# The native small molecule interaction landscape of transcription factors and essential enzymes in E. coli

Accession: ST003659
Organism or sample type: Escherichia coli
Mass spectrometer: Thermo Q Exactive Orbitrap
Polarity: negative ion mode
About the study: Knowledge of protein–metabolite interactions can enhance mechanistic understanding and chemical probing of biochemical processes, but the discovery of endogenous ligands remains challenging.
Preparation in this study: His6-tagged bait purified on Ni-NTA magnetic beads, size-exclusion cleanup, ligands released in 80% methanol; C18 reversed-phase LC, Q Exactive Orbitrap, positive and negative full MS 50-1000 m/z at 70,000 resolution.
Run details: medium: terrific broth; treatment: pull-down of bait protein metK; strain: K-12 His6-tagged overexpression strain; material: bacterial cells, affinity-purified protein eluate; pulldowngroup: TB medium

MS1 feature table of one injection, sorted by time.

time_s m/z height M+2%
147 558.780 1.6e4 -
147 109.941 1.1e4 -
147 179.107 9.8e3 -
148 132.995 1.1e4 -
148 285.271 1.1e4 -
151 281.878 3.3e4 -
151 130.925 2.2e4 -
151 148.039 1.1e4 -
151 131.045 9.4e3 -
152 330.308 1.9e4 -
153 280.880 2.7e4 -
153 387.842 1.3e4 -
153 223.097 1.2e4 -
153 186.157 1.2e4 -
153 664.745 1.1e4 -
153 145.040 1.1e4 -
156 224.077 2.5e4 -
156 192.925 1.9e4 -
156 134.060 1.0e4 -
157 321.870 2.1e4 -
158 269.103 9.7e3 -
160 247.082 1.0e4 -
161 118.050 3.0e4 -
162 214.942 1.2e4 -
163 492.809 1.4e4 -
165 187.115 1.3e4 -
167 178.071 4.1e4 -
167 201.149 1.4e4 -
167 493.806 1.1e4 -
169 149.079 1.2e4 -
169 214.188 1.2e4 -
169 402.006 1.1e4 -
170 320.872 1.6e4 -
170 269.176 1.4e4 -
170 297.134 1.2e4 -
170 145.040 1.0e4 -
171 153.966 1.5e4 -
171 116.938 1.3e4 -
171 157.013 1.1e4 -
171 165.003 1.0e4 -
172 270.812 5.0e4 -
172 211.170 1.6e4 -
172 167.107 1.5e4 -
172 221.118 1.1e4 -
172 119.049 1.1e4 -
172 405.286 1.1e4 -
172 200.136 1.0e4 -
174 165.091 1.5e4 -
174 121.069 1.0e4 -
175 114.055 3.2e4 -
175 169.015 1.3e4 -
175 281.139 1.1e4 -
176 255.160 1.4e4 -
176 168.910 1.3e4 -
177 125.899 2.4e4 -
177 196.024 1.8e4 -
177 161.063 1.1e4 -
177 277.144 1.1e4 -
179 161.081 1.1e4 -
179 118.997 1.1e4 -
180 180.988 1.7e4 -
180 193.050 1.1e4 -
185 269.078 2.6e4 -
185 144.054 1.5e4 -
185 181.013 1.4e4 -
185 169.069 1.3e4 -
185 282.947 1.0e4 -
186 300.018 1.8e4 -
186 117.045 1.6e4 -
186 271.228 1.4e4 -
186 356.000 1.3e4 -
188 223.097 1.4e4 -
189 133.065 1.5e4 -
189 158.992 1.4e4 -
189 204.087 1.3e4 -
189 154.013 1.2e4 -
189 214.942 1.1e4 -
189 121.069 1.0e4 -
192 245.066 1.6e4 -
192 137.096 1.4e4 -
192 157.013 1.4e4 -
192 191.070 9.8e3 -
193 125.899 4.5e4 -
193 215.111 4.5e4 -
193 240.124 1.9e4 -
193 150.063 1.6e4 -
193 134.023 1.3e4 -
193 311.222 9.3e3 -
194 304.900 1.2e4 -
194 263.113 1.1e4 -
195 258.134 1.7e4 -
195 239.060 1.3e4 -
195 219.123 1.3e4 -
195 239.201 1.0e4 -
197 153.018 2.8e4 -
197 245.190 1.2e4 -
198 255.160 1.2e4 -
201 237.087 1.8e4 -
201 314.033 1.5e4 -
201 149.096 1.1e4 -
202 150.956 1.9e4 -
202 250.144 1.6e4 -
202 247.170 1.5e4 -
202 242.212 1.2e4 -
202 119.049 1.2e4 -
203 149.951 2.7e4 -
203 196.061 1.8e4 -
203 201.040 1.5e4 -
203 192.066 1.2e4 -
203 193.050 1.2e4 -
204 199.006 1.4e4 -
204 209.154 1.3e4 -
204 263.113 1.3e4 -
207 230.103 6.7e4 -
207 188.092 3.5e4 -
207 235.118 2.6e4 -
207 181.013 1.6e4 -
207 247.118 1.4e4 -
207 224.056 1.2e4 -
207 196.024 1.2e4 -
208 222.040 1.8e4 -
208 304.900 1.5e4 -
208 211.060 1.3e4 -
210 186.084 1.6e4 -
210 233.190 1.5e4 -
210 251.128 1.3e4 -
211 221.066 1.2e4 -
212 171.084 4.9e4 -
212 195.050 1.4e4 -
213 152.107 2.9e4 -
213 162.048 1.9e4 -
213 123.080 1.9e4 -
215 456.803 1.5e4 -
215 480.852 1.4e4 -
215 120.900 1.3e4 -
215 402.006 1.2e4 -
216 159.083 1.1e4 -
217 118.903 4.8e4 -
217 256.082 3.4e4 -
217 297.959 1.4e4 -
217 150.063 1.2e4 -
217 186.084 1.2e4 -
218 182.045 4.0e4 -
218 158.992 1.8e4 -
220 291.145 7.6e4 -
220 116.906 4.4e4 -
220 305.124 2.2e4 -
220 319.139 2.1e4 -
220 303.108 1.8e4 -
220 286.002 1.7e4 -
220 233.924 1.7e4 -
220 160.896 1.2e4 -
221 270.135 1.6e4 -
221 293.175 1.4e4 -
221 134.046 1.3e4 -
222 328.049 1.6e4 -
222 270.215 1.5e4 -
222 269.176 1.4e4 -
224 125.034 2.3e4 -
224 194.081 1.2e4 -
224 168.972 1.2e4 -
225 167.034 5.6e4 -
225 293.124 3.4e4 -
225 226.071 1.6e4 -
225 192.066 1.1e4 -
226 226.994 3.0e4 -
226 141.029 1.5e4 -
226 149.078 1.5e4 -
226 249.097 1.4e4 -
227 239.067 2.3e4 -
227 242.103 1.8e4 -
227 223.097 1.5e4 -
229 307.139 2.3e4 -
229 310.877 1.6e4 -
229 169.069 1.6e4 -
229 204.087 1.4e4 -
229 193.050 1.3e4 -
230 334.150 3.7e4 -
230 116.938 1.8e4 -
230 195.029 1.5e4 -
230 196.061 1.3e4 -
230 150.063 1.3e4 -
231 269.077 2.1e4 -
231 180.988 1.6e4 -
231 132.899 1.4e4 -
233 275.150 1.9e4 -
233 171.011 1.9e4 -
233 363.166 1.4e4 -
233 255.160 1.3e4 -
233 132.065 1.3e4 -
234 207.102 1.9e4 -
235 133.065 1.4e4 -
235 221.118 1.4e4 -
235 152.985 1.4e4 -
236 283.191 2.1e4 -
236 151.042 2.0e4 -
236 281.160 1.4e4 -
236 402.883 1.4e4 -
236 259.155 1.3e4 -
238 215.164 1.5e4 -
